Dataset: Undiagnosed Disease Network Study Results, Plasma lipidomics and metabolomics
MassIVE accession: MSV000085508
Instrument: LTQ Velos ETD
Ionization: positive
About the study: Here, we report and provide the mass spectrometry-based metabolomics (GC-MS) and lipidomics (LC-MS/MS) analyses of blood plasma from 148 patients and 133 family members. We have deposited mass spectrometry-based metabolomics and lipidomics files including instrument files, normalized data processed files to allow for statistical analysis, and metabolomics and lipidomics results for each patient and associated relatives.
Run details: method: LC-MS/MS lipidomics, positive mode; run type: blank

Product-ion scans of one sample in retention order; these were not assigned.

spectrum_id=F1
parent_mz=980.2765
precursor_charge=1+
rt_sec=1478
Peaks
147.0656   20
149.0446   70
207.0319   18
221.0840   83
225.0425   52
239.0948   24
281.0508   100
285.0095   25
299.0614   64
341.0173   87
355.0695   81
359.0283   66
415.0363   43
429.0882   21

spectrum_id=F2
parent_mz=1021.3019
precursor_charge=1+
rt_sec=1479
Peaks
459.4238   23
624.3300   31
633.2535   24
712.7434   19
719.6083   21
839.5864   26
885.9381   34
928.1864   38
930.8777   77
936.8627   55
959.8209   47
960.8353   100
961.8297   52
1002.5201   8

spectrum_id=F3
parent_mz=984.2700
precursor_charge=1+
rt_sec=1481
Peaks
280.9851   55
281.9529   38
283.0784   53
342.9720   34
355.0384   36
357.0708   52
429.0131   45
430.0865   54
431.0384   100
432.0839   42
433.0610   34
505.0493   83
506.0646   40
507.0246   35

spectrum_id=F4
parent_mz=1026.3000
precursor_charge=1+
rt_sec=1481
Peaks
355.1122   11
484.1294   12
583.6714   11
708.8243   10
769.9713   14
826.4503   12
963.9781   17
965.9598   14
966.7540   17
981.9263   11
989.9528   11
993.8820   17
1007.3346   12
1008.2623   100

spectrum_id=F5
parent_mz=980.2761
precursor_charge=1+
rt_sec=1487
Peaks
147.0656   25
149.0448   78
207.0323   20
221.0842   89
225.0427   49
239.0951   26
281.0509   100
285.0098   26
299.0615   69
341.0175   97
355.0697   93
359.0283   67
415.0371   50
429.0883   25

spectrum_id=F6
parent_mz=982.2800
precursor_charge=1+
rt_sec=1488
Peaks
149.0446   73
221.0844   100
225.0433   45
281.0508   78
282.0517   24
283.0491   23
299.0608   44
300.0616   20
341.0176   68
343.0150   21
355.0700   51
356.0703   28
357.0719   23
359.0282   37

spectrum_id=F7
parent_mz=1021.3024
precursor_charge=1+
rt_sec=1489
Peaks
367.3425   17
937.3777   45
948.6380   17
961.0790   26
961.9207   34
963.9554   24
964.8155   16
966.1233   25
975.8834   19
976.7563   16
978.0472   37
980.0423   27
1004.0406   88
1004.9514   100

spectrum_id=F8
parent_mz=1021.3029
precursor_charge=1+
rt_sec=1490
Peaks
98.0983   72
205.2010   70
272.1258   82
292.7368   79
339.9292   85
373.3594   73
395.2658   72
398.1354   100
422.1179   79
562.1210   79
674.5109   83
685.9744   80
707.3702   87
934.5676   97

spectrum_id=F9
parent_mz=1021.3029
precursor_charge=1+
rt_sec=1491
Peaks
924.0326   20
932.7543   14
933.9666   40
936.6759   30
959.9267   30
961.4713   34
963.8293   38
974.8514   17
985.0513   14
985.7222   14
1002.3718   34
1003.0960   93
1003.9037   100
1004.6895   22

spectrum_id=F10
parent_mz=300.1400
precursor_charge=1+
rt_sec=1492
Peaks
97.1097   10
99.0742   8
102.0955   9
152.8711   11
168.0751   11
208.0967   8
223.2491   18
226.1090   24
240.1766   26
254.1600   30
256.1971   11
263.8273   10
282.2057   100
283.1702   88

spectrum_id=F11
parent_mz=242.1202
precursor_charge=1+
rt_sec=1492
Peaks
169.1175   17
180.2140   8
182.0060   78
183.0603   18
184.1792   13
185.0251   13
194.1206   7
195.9804   14
197.1379   13
200.0678   16
206.2414   36
207.0990   15
224.1120   100
225.1741   67

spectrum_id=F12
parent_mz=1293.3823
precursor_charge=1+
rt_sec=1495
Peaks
355.0204   46
445.0301   30
813.5370   25
1041.5564   68
1043.0308   29
1081.5306   30
1082.9230   73
1177.5566   26
1208.9940   35
1220.0598   36
1234.0763   89
1251.4598   29
1258.5740   29
1275.9854   100

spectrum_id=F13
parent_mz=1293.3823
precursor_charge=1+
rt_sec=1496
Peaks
355.0503   62
371.0881   50
428.9595   82
430.0713   49
446.0213   50
1041.6580   61
1123.1223   46
1177.8319   49
1207.9365   80
1223.6622   52
1231.0985   47
1235.2526   57
1275.1675   100
1275.9437   76

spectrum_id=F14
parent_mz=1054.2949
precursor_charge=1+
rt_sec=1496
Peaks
149.0448   74
221.0843   100
225.0427   56
239.0949   27
281.0510   97
282.0515   33
285.0096   40
299.0615   63
341.0176   66
342.0183   30
355.0696   100
356.0702   50
359.0285   44
415.0368   32

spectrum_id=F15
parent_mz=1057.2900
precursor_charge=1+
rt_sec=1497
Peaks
149.0448   92
221.0843   100
222.0849   37
225.0429   57
281.0511   100
282.0517   51
285.0093   39
299.0617   69
341.0175   61
342.0178   42
355.0698   86
356.0703   66
357.0674   54
359.0287   39

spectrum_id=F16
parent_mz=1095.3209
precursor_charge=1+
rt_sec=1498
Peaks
563.1126   20
609.6333   19
885.1981   17
914.8965   23
929.7184   18
997.1965   23
1011.6550   24
1030.9736   22
1033.9000   31
1036.1428   17
1038.6384   29
1060.1628   18
1076.6018   52
1078.0396   100

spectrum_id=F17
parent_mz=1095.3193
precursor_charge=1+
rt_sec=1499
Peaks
569.5827   11
589.4080   11
767.6393   18
783.8298   61
919.3841   21
991.2518   16
1029.7178   14
1036.4064   28
1046.5538   11
1049.7151   36
1062.2426   10
1074.8844   100
1076.9814   32
1077.6689   15

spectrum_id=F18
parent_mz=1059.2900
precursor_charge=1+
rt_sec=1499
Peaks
149.0447   100
221.0842   91
222.0849   42
223.0803   42
225.0426   51
281.0509   79
282.0516   42
283.0481   61
299.0617   46
343.0151   52
355.0699   51
356.0702   52
357.0671   78
361.0253   40

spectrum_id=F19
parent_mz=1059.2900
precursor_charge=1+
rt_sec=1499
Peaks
280.9879   40
281.9921   27
283.0007   41
354.9945   65
356.0045   64
356.9941   100
357.9886   61
359.0051   25
430.0389   26
430.9956   41
432.0085   34
504.0238   25
505.0358   36
506.0477   33

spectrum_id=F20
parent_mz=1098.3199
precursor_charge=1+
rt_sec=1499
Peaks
355.9861   26
708.4275   21
761.5244   45
853.6901   36
893.6835   30
923.7872   24
982.7784   17
984.4554   36
1007.9046   16
1037.0204   13
1039.5544   20
1053.9489   17
1075.7992   100
1080.7982   22

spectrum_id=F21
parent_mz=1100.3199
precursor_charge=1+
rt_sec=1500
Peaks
664.5855   60
760.1064   70
980.0141   70
1015.9307   60
1024.0997   43
1056.1119   52
1057.9668   48
1064.3235   41
1070.7782   47
1074.4482   79
1076.7073   48
1081.0129   42
1083.1641   100
1085.1620   66

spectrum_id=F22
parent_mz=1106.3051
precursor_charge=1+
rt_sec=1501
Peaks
550.5095   61
811.6812   50
821.8802   66
882.9009   53
1027.9940   85
1043.9347   96
1047.9043   62
1066.1815   92
1068.9327   69
1072.1090   59
1074.8021   100
1075.8322   94
1089.6615   85
1090.4327   78

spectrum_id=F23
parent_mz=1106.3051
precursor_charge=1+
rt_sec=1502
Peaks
741.6013   28
771.8591   36
879.8539   16
985.7659   17
1019.1631   19
1021.3890   22
1045.1938   53
1046.9351   28
1048.6814   45
1070.4342   19
1077.8478   19
1087.9175   100
1088.8516   39
1089.4642   27

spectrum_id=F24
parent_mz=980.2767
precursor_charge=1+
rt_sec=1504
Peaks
149.0448   80
221.0842   82
222.0844   28
225.0427   48
239.0943   28
281.0510   100
282.0516   33
299.0614   56
341.0171   70
342.0180   43
355.0697   60
356.0697   36
359.0291   53
360.0282   29

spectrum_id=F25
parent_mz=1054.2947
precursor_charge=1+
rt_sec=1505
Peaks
149.0446   85
221.0841   98
225.0427   52
239.0948   33
281.0508   95
282.0528   31
285.0094   45
299.0608   61
341.0175   69
342.0185   29
355.0694   100
356.0696   46
359.0288   43
415.0374   29

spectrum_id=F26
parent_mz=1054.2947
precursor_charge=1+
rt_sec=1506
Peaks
147.0654   18
149.0447   57
221.0841   87
225.0427   48
239.0950   25
266.9983   18
281.0510   87
285.0094   39
299.0613   55
341.0174   66
355.0696   100
359.0283   42
400.9839   18
415.0364   30

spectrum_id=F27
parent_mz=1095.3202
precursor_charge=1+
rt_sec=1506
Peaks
281.0858   26
619.2275   17
823.0716   52
922.2891   81
940.1201   53
982.9016   45
1034.5005   30
1051.2004   30
1061.2395   16
1067.7983   32
1075.9529   44
1077.0790   14
1078.9501   32
1080.0557   100

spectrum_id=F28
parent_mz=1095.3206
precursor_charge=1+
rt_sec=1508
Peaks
699.8646   63
839.6230   58
854.6802   39
882.4422   55
925.9548   27
936.9318   92
967.4390   32
982.1562   47
1036.0552   70
1050.8004   28
1060.6887   32
1078.0101   36
1078.9298   100
1079.5530   37

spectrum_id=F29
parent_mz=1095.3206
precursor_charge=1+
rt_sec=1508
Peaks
621.3619   33
741.9227   32
745.5636   28
809.6766   27
907.6840   36
967.8758   40
1016.7544   38
1020.6092   51
1023.7209   36
1059.8213   51
1065.9907   42
1074.8038   26
1077.0715   100
1078.3075   78

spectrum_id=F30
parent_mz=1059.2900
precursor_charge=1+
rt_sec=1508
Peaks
149.0448   84
221.0841   100
222.0853   34
223.0811   42
225.0429   64
281.0510   66
282.0523   48
283.0483   49
299.0617   37
301.0588   39
343.0155   47
355.0710   57
356.0706   43
357.0676   59

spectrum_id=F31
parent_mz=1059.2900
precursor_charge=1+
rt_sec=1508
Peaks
280.9356   34
281.9768   30
282.9549   30
354.9870   87
355.9768   75
357.0143   100
357.9871   60
358.9850   36
428.9916   26
430.0243   29
430.9961   40
431.9657   32
505.0855   50
506.0273   36

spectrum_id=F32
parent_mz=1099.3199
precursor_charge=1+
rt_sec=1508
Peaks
357.0987   33
710.5041   23
756.8767   27
883.8589   25
926.0801   38
1039.1305   72
1042.0226   22
1055.2412   19
1063.2729   100
1064.0205   26
1075.6998   49
1077.1458   35
1080.9730   34
1082.2225   69

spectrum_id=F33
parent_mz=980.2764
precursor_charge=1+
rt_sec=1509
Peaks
147.0656   25
149.0448   77
221.0844   97
225.0428   54
239.0953   30
281.0511   100
285.0095   31
299.0617   77
341.0177   92
355.0698   88
359.0288   70
400.9853   22
415.0371   46
429.0884   28

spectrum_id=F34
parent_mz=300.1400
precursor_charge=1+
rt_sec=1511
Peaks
105.9973   7
140.0482   25
154.9776   8
157.1643   14
179.0547   10
205.2020   16
223.0811   10
227.0186   10
241.0741   10
246.9443   7
258.1477   29
259.0630   7
282.0500   86
283.1518   100

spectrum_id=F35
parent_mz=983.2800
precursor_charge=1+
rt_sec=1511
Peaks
731.4919   100

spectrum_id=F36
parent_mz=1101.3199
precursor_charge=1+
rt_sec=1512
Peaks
827.7647   24
1015.9186   23
1016.6578   25
1019.8268   34
1039.0712   23
1040.9093   48
1041.8190   56
1043.8871   35
1050.4113   28
1064.9575   30
1065.8600   26
1075.7579   39
1082.9877   100
1083.9208   91

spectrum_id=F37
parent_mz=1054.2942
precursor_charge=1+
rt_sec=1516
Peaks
149.0448   80
221.0843   100
222.0845   21
225.0430   58
281.0511   94
282.0508   33
285.0094   37
299.0616   62
341.0172   64
342.0179   30
355.0699   99
356.0700   54
359.0279   49
415.0374   30

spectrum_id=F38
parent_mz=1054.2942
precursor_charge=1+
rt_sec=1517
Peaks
267.0185   16
281.0515   48
282.0599   21
341.1572   20
342.0920   10
355.0726   100
356.0636   48
415.0009   8
429.1021   50
430.0829   31
503.0868   33
504.1039   30
1037.0117   9
1038.0466   11

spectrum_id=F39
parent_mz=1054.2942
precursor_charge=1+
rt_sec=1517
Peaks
147.0655   20
149.0448   65
221.0844   81
225.0428   49
239.0952   26
266.9989   24
281.0511   88
285.0096   36
299.0616   62
341.0175   66
355.0699   100
359.0288   46
400.9847   18
415.0369   32

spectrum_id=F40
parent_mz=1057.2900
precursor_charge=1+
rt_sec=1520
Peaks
149.0447   80
221.0844   100
225.0428   65
239.0951   31
281.0507   81
282.0512   43
285.0095   35
299.0614   48
300.0611   34
341.0176   51
355.0695   64
356.0700   60
357.0678   41
359.0291   35

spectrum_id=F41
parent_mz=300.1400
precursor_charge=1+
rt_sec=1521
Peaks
114.0191   14
168.0018   13
194.1951   13
200.1137   13
209.0157   39
223.0779   16
240.0822   32
258.1269   13
263.9987   11
265.1865   11
266.1447   14
282.0468   44
283.2402   89
300.1360   100

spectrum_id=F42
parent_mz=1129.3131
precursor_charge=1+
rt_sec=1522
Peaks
147.0656   26
149.0447   77
221.0841   100
225.0426   73
266.9987   29
281.0509   90
282.0513   31
285.0095   47
299.0611   57
341.0172   87
342.0177   38
355.0694   78
356.0705   39
359.0283   55

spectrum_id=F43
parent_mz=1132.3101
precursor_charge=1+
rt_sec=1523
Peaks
149.0445   84
221.0841   100
222.0845   43
225.0426   61
281.0508   76
283.0481   39
299.0609   43
341.0162   40
342.0169   37
343.0157   42
355.0699   56
356.0697   39
357.0679   46
359.0284   36

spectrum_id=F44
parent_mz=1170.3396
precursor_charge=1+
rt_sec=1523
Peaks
996.8596   44
1111.1532   100
1153.3141   24
1154.0935   98

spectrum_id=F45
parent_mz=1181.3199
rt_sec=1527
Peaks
307.1886   22
437.2328   18
532.5175   19
877.8900   27
1048.5063   55
1049.3740   32
1083.0704   17
1093.0250   45
1108.0878   56
1117.0477   18
1120.8771   28
1149.6768   26
1162.5984   24
1163.3594   100

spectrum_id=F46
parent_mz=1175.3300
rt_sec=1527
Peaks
355.0994   79
643.4548   44
704.5955   86
714.4235   39
783.5984   29
879.8116   51
1014.8892   91
1035.8745   32
1115.0009   39
1131.8182   55
1139.0468   66
1141.6389   64
1158.6462   89
1166.8727   100

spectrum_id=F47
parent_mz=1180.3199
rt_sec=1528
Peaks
849.8385   40
965.7860   20
1106.8014   23
1118.0447   24
1120.0532   72
1121.8926   55
1122.9808   28
1128.2899   33
1135.7305   30
1144.1145   25
1146.9806   22
1149.9120   33
1162.0175   100
1163.3129   35

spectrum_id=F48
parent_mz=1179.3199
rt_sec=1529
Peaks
413.3177   8
799.0578   7
980.0627   17
1020.8969   11
1046.8434   15
1064.2156   10
1077.9630   8
1116.3831   7
1119.2321   17
1120.7614   7
1136.1580   7
1143.8201   13
1161.1045   100
1162.0699   14

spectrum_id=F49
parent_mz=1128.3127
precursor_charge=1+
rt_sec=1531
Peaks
149.0446   86
221.0843   100
225.0426   69
239.0952   30
266.9982   30
281.0510   91
285.0100   36
299.0610   61
341.0174   75
342.0173   37
355.0696   85
356.0713   38
359.0280   61
415.0377   29

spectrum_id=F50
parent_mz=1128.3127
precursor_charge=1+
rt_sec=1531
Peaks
147.0655   22
149.0447   65
207.0320   22
221.0841   93
225.0428   62
239.0949   21
281.0510   90
285.0098   37
299.0615   56
341.0175   88
355.0697   100
359.0281   61
400.9849   27
415.0362   28

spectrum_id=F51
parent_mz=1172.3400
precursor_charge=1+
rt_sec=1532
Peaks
920.5687   56
943.9712   22
1054.4485   43
1112.0736   68
1117.7249   25
1122.4196   18
1128.1752   34
1130.2307   100
1134.9580   48
1142.1497   20
1148.8572   19
1150.9260   85
1153.9485   63
1154.8148   84

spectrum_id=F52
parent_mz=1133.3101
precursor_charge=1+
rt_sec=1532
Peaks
149.0447   100
221.0843   95
222.0854   49
223.0803   49
225.0429   82
281.0514   89
283.0482   60
299.0611   55
341.0171   59
342.0182   44
343.0156   64
355.0694   68
356.0696   42
357.0670   69

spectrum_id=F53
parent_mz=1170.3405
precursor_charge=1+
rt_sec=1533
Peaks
289.3150   10
715.3662   13
740.8106   59
884.7499   31
888.7159   11
919.5021   25
1069.8066   19
1085.9672   9
1101.9319   44
1111.6475   62
1117.7081   36
1136.8845   51
1152.8678   100
1153.6587   42

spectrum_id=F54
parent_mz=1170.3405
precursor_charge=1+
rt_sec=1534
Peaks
632.3851   40
851.7831   36
939.8706   33
980.9444   31
1010.7559   20
1065.6405   30
1081.0604   33
1085.5353   24
1109.5931   28
1117.8049   22
1134.4669   26
1140.6670   32
1151.5066   31
1152.7982   100

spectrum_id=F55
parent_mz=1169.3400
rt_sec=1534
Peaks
385.0954   20
854.8141   38
966.9296   27
1012.8871   31
1042.6078   26
1084.2004   60
1108.3280   26
1131.0724   30
1133.1183   34
1137.2106   24
1139.0985   32
1150.8983   100
1151.7075   42
1152.3817   43

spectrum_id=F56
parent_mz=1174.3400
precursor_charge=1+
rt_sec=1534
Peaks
371.2207   32
702.3738   26
745.7110   27
837.5055   38
988.7676   29
1040.1741   29
1045.0605   45
1077.0548   26
1095.7712   34
1111.6750   31
1114.0266   57
1143.7306   38
1155.9419   93
1157.1034   100

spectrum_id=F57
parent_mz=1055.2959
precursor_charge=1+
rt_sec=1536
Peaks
266.9832   14
280.9989   43
282.0194   15
355.0249   100
356.0369   50
357.0771   37
429.0221   39
430.0537   19
431.1315   24
503.0637   20
504.2069   16
505.0643   21
995.8830   19
1039.0149   20

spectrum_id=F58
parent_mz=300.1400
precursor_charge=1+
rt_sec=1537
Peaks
114.0812   48
138.9498   23
177.0927   21
198.0309   36
223.0916   18
227.1774   27
240.0233   39
240.8759   40
258.0755   58
265.2834   18
268.2000   22
270.7560   24
282.2380   93
283.1443   100

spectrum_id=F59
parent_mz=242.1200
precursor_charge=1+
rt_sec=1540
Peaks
101.1115   7
125.0572   10
151.1425   6
182.1691   56
183.0984   19
184.0356   8
186.1371   8
195.1670   7
196.0731   25
200.0744   48
206.1932   8
223.2367   13
224.1710   100
225.1649   45

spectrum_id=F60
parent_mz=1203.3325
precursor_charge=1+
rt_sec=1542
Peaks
147.0658   32
149.0448   86
207.0327   31
221.0842   100
225.0430   71
281.0509   94
282.0510   28
285.0091   34
299.0612   61
341.0172   73
342.0175   32
355.0698   65
359.0278   54
415.0366   27

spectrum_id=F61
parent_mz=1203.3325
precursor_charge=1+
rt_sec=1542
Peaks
149.0449   74
221.0844   100
225.0429   61
239.0952   25
266.9992   25
281.0513   99
285.0092   41
299.0617   68
341.0174   81
342.0175   28
355.0700   67
356.0706   27
359.0282   50
415.0359   25

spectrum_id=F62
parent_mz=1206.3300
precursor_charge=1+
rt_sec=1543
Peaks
149.0448   90
221.0844   100
225.0428   71
281.0511   84
282.0511   39
283.0488   43
299.0612   55
341.0182   58
342.0177   45
343.0159   39
355.0705   52
357.0669   43
359.0292   44
361.0281   36

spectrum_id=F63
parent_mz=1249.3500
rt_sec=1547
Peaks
615.0703   10
966.5820   8
1031.6311   18
1046.9590   10
1060.9780   7
1161.0342   8
1175.0480   6
1188.9691   8
1203.1447   7
1204.5016   10
1208.8131   6
1230.5662   7
1231.9603   30
1249.3656   100

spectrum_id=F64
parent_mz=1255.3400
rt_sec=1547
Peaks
963.6675   70
976.1171   30
1149.0236   28
1153.3450   49
1164.9772   37
1169.5425   32
1194.8293   88
1201.3038   33
1207.1362   68
1211.1809   42
1219.5817   36
1237.0925   93
1237.7057   100
1246.1549   92

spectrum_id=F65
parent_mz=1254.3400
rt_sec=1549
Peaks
1022.1783   21
1068.1761   14
1096.1100   14
1164.4064   14
1178.1289   25
1193.5244   21
1194.2242   40
1195.0055   23
1196.8455   16
1208.2397   28
1218.2866   23
1224.1595   14
1235.9869   100
1236.8726   96

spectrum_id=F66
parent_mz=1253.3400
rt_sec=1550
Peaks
934.7015   12
939.0378   11
1068.7100   14
1117.4224   11
1121.8993   22
1166.0043   11
1178.9757   17
1191.8253   16
1192.9825   27
1193.9382   22
1194.8688   17
1208.6124   17
1234.8989   100
1235.7260   45

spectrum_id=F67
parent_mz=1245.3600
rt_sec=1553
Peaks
324.0139   32
986.9131   11
989.6106   11
1078.2197   27
1139.3143   51
1186.8883   90
1188.0754   14
1195.5946   31
1228.0341   100

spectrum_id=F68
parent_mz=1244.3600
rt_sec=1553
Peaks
309.3192   13
516.8487   11
639.2978   15
953.6937   16
999.4101   14
1082.2109   13
1156.9750   24
1186.2303   31
1200.0308   43
1201.5542   16
1206.9756   14
1226.1112   100
1227.0281   51
1228.0931   25

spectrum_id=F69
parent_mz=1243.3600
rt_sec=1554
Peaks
524.2673   8
807.7935   10
1021.0667   8
1038.6970   14
1057.2633   8
1072.0487   9
1122.4985   15
1181.3705   30
1183.1411   8
1196.3617   18
1206.8734   12
1225.0504   100
1225.8264   95
1227.2538   10

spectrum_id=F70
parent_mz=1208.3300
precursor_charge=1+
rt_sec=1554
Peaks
117.8360   87
148.9728   80
163.0474   79
163.9181   95
209.8653   100
266.2412   85
511.4569   92
523.0634   99
574.3212   94
589.8915   96
620.1409   99
751.3975   93
1105.3473   90
1116.8245   99

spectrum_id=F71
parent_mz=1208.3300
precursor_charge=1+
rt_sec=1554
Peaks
280.9898   30
283.0739   35
343.1290   34
355.1604   40
356.0829   33
357.1610   51
358.1182   27
429.1424   49
430.1552   32
431.0371   100
432.0699   59
505.0601   35
506.0944   40
1190.0035   28

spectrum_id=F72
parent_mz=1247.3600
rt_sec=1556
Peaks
569.3817   26
683.9440   22
862.6342   16
898.5819   16
989.0014   31
1111.9429   34
1159.1007   18
1164.6345   25
1187.1265   74
1200.9540   19
1220.7234   45
1229.2396   90
1230.0045   100
1238.9723   18

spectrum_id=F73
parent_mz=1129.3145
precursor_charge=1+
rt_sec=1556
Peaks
149.0446   81
221.0843   100
225.0431   88
239.0944   34
266.9991   35
281.0512   85
285.0089   49
299.0613   62
341.0172   74
342.0173   37
355.0702   76
356.0708   35
357.0682   30
359.0294   53

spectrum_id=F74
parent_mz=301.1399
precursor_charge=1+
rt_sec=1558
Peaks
105.0045   10
121.0262   9
134.0835   12
175.0120   9
197.1947   12
227.1328   37
231.2407   10
240.2798   100
241.1714   58
245.0809   73
257.2526   21
259.1506   28
283.2113   92
284.1686   35

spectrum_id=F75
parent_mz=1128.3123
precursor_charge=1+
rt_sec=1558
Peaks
149.0447   79
221.0844   100
225.0430   67
239.0950   30
266.9998   28
281.0511   87
285.0096   42
299.0619   52
341.0179   76
342.0184   29
355.0695   85
356.0699   31
359.0284   48
360.0293   28

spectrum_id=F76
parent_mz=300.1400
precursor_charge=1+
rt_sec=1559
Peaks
95.0532   10
110.1485   14
167.9964   20
170.9571   37
195.1699   13
211.1158   6
215.0233   6
240.2956   23
247.2497   15
258.2485   21
268.1610   10
277.1303   5
282.0413   57
283.0559   100

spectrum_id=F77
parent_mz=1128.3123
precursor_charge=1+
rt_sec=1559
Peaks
149.0447   68
207.0323   22
221.0843   100
225.0428   68
239.0948   32
266.9987   30
281.0511   86
285.0094   45
299.0616   65
341.0176   91
355.0699   97
359.0288   58
400.9847   26
415.0377   31

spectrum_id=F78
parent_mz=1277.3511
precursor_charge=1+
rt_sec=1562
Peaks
147.0653   24
149.0447   66
207.0320   25
221.0842   93
225.0429   75
239.0947   27
266.9985   28
281.0512   100
285.0094   41
299.0614   58
341.0174   67
355.0700   66
359.0287   44
415.0364   27

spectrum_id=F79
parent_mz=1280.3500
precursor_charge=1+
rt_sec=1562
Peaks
147.0657   36
149.0448   94
221.0844   99
222.0844   35
225.0429   67
281.0511   100
282.0515   39
283.0485   39
285.0098   44
299.0620   60
341.0172   70
355.0697   57
357.0665   36
359.0289   42

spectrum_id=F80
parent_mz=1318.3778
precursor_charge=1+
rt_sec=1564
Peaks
1216.6101   28
1283.0282   100
1301.8041   72

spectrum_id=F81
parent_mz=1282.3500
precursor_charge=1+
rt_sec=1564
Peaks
149.0441   100
160.9617   49
221.0840   95
225.0414   79
243.3071   51
283.0490   77
287.0043   58
300.0654   55
302.6741   50
341.0182   76
1062.9005   52
1064.5485   49
1204.2388   50
1272.2742   54

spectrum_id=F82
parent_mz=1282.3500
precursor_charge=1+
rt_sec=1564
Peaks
283.1614   30
343.1053   30
355.0749   58
356.0707   44
357.1270   100
358.1237   40
359.1116   36
429.1022   30
430.0522   33
431.0848   82
432.0988   39
504.0930   30
505.1462   39
506.1934   34

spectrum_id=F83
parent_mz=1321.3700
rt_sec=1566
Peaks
716.5073   72
739.8727   100
1047.8292   12
1063.0165   19
1081.3685   13
1098.7947   20
1201.7731   23
1261.3160   31
1271.0303   47
1304.2771   11

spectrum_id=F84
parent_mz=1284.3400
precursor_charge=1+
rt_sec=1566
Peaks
342.0972   36
343.0401   46
355.1917   58
356.0992   70
357.0717   96
358.1811   45
359.0363   40
430.1404   47
431.1691   100
432.0629   63
433.1107   53
505.2923   45
506.1784   41
1266.8564   36

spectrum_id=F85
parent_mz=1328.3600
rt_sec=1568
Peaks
457.3585   19
709.7812   15
905.8782   27
977.3393   25
1051.2521   26
1089.7906   24
1091.9559   21
1098.0540   32
1158.4436   28
1196.1379   19
1269.8732   15
1273.3416   30
1310.1025   27
1310.9907   100

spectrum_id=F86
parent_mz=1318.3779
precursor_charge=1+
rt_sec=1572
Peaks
369.0351   15
831.4691   28
962.8574   42
1110.8231   69
1127.6230   23
1133.1636   15
1188.0023   38
1260.0476   28
1270.5363   40
1273.2375   63
1275.5277   100
1278.2316   60
1301.9797   28
1303.2168   76

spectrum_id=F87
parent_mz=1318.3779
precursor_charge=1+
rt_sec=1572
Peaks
270.1857   10
1020.9183   13
1215.9868   43
1232.7782   15
1234.1346   16
1236.3607   96
1258.0153   33
1268.0677   85
1272.1051   52
1279.8346   59
1285.0997   43
1299.4578   24
1300.1201   100
1300.8789   50

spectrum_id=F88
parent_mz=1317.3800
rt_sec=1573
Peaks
857.4623   10
968.9095   21
1126.1438   8
1162.9669   8
1181.1461   13
1185.1460   14
1215.2987   10
1255.3905   11
1262.9989   10
1270.0555   15
1276.6364   20
1285.8917   17
1299.0920   100
1299.7700   24

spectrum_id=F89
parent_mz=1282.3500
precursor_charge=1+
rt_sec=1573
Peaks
283.1251   28
342.0571   26
355.1122   57
356.0307   51
357.0348   96
358.1304   25
429.0468   57
430.0327   54
431.0807   100
432.0941   38
433.0345   46
505.1706   44
507.0909   38
1264.1471   30

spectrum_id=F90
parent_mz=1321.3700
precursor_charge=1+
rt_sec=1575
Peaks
828.8893   60
1063.8910   39
1081.9828   51
1122.0005   45
1204.5691   76
1247.0834   86
1259.3789   37
1261.2592   100
1262.1454   70
1276.8599   89
1277.6208   79
1302.4852   91
1303.2635   67
1304.6309   63

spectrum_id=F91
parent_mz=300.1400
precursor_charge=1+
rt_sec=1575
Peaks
84.1062   13
114.0042   5
140.0989   12
190.1493   14
202.1087   6
226.1797   8
228.2826   8
250.1012   7
255.2069   9
257.8790   12
264.2432   11
272.2589   13
282.2478   100
283.1065   43
